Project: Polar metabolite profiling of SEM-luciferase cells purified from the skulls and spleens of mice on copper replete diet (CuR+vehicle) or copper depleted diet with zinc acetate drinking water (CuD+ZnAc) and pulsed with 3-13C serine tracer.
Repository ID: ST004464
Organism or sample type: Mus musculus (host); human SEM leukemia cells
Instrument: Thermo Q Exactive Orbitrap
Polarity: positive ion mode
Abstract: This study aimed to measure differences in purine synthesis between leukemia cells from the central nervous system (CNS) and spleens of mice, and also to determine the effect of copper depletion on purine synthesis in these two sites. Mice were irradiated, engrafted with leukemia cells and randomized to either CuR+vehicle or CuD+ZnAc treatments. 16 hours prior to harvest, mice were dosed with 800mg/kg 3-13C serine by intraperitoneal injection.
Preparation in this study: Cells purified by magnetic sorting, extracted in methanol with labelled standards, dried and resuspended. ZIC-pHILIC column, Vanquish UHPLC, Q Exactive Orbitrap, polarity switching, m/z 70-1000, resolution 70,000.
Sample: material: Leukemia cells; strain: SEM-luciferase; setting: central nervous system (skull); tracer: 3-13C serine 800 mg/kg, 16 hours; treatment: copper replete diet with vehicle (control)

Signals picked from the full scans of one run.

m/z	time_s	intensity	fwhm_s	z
292.972	634	2.5e5	16	-
411.355	634	1.3e5	133	-
160.096	634	1.2e5	31	-
160.180	634	1.2e5	12	-
426.068	635	3.2e5	12	-
930.093	635	1.7e5	7	-
181.060	635	1.2e5	13	-
282.123	635	1.1e5	31	-
386.028	636	1.2e6	13	1
366.077	636	4.5e5	13	-
768.035	636	3.7e5	10	1
442.939	636	2.4e5	15	-
567.976	636	2.1e5	17	-
546.997	636	2.1e5	13	-
296.018	636	1.6e5	12	-
424.341	636	1.4e5	27	-
248.071	636	1.3e5	14	-
391.024	638	7.3e5	16	-
195.976	638	6.2e5	14	-
178.950	638	3.9e5	16	-
505.055	638	3.5e5	15	-
176.037	639	3.7e5	13	-
219.974	639	2.5e5	14	-
104.103	639	2.0e5	18	-
247.160	639	1.2e5	129	-
328.005	639	1.2e5	6	-
350.092	639	1.1e5	6	-
665.431	639	1.0e5	18	-
118.080	639	1.0e5	22	-
243.020	640	3.8e5	10	-
444.283	640	1.7e5	167	-
325.029	640	1.7e5	24	-
200.932	640	1.5e5	16	-
752.483	640	1.3e5	77	-
581.018	640	1.1e5	8	-
118.122	641	4.2e5	319	-
538.050	641	4.1e5	12	-
382.059	641	3.7e5	23	-
159.039	641	3.5e5	13	-
448.947	641	3.1e5	14	-
104.110	641	2.5e5	28	-
870.279	641	2.4e5	18	1
88.039	641	2.1e5	15	-
746.062	641	1.9e5	25	-
240.239	641	1.5e5	37	-
506.224	641	1.4e5	60	-
127.050	641	1.2e5	14	-
106.086	641	1.1e5	57	-
118.090	641	1.1e5	18	-
887.306	642	2.8e5	18	-
207.016	642	1.8e5	192	-
976.598	642	1.6e5	10	-
468.360	642	1.3e5	12	-
208.168	642	1.3e5	52	-
116.034	642	1.3e5	8	-
386.143	642	1.3e5	60	-
316.029	642	1.2e5	5	-
150.127	642	1.2e5	45	-
261.029	643	5.1e5	13	-
159.148	643	1.5e5	72	-
256.169	643	1.2e5	74	-
463.045	643	1.1e5	7	-
199.032	645	8.7e5	10	-
274.006	645	1.6e5	14	-
830.475	645	1.3e5	9	-
319.147	646	2.5e5	16	-
442.338	646	1.6e5	114	-
227.097	646	1.4e5	13	-
120.966	646	1.2e5	27	-
888.309	646	1.2e5	14	-
319.100	646	1.1e5	8	-
283.009	646	1.0e5	8	-
243.067	647	6.1e5	16	-
105.104	647	1.6e5	31	-
362.102	648	4.3e5	17	-
185.989	648	1.7e5	43	-
472.100	648	1.5e5	37	-
289.045	648	1.3e5	30	-
380.317	648	1.1e5	25	-
110.034	649	1.2e5	13	-
203.061	649	1.0e5	22	-
260.189	650	1.3e5	17	-
233.145	650	1.2e5	13	-
360.097	651	5.1e5	15	-
397.075	651	3.2e5	14	-
345.022	651	2.5e5	25	-
142.947	651	2.0e5	47	-
206.156	651	1.6e5	20	-
386.073	651	1.5e5	24	-
468.360	651	1.1e5	9	-
307.054	653	3.2e5	14	-
449.051	653	2.0e5	14	-
618.666	653	2.0e5	16	-
156.138	653	1.4e5	111	-
305.016	653	1.3e5	22	-
294.106	653	1.2e5	24	-
234.072	653	1.2e5	42	-
118.090	653	1.1e5	27	-
286.239	654	4.6e5	336	-
766.823	654	2.0e5	9	-
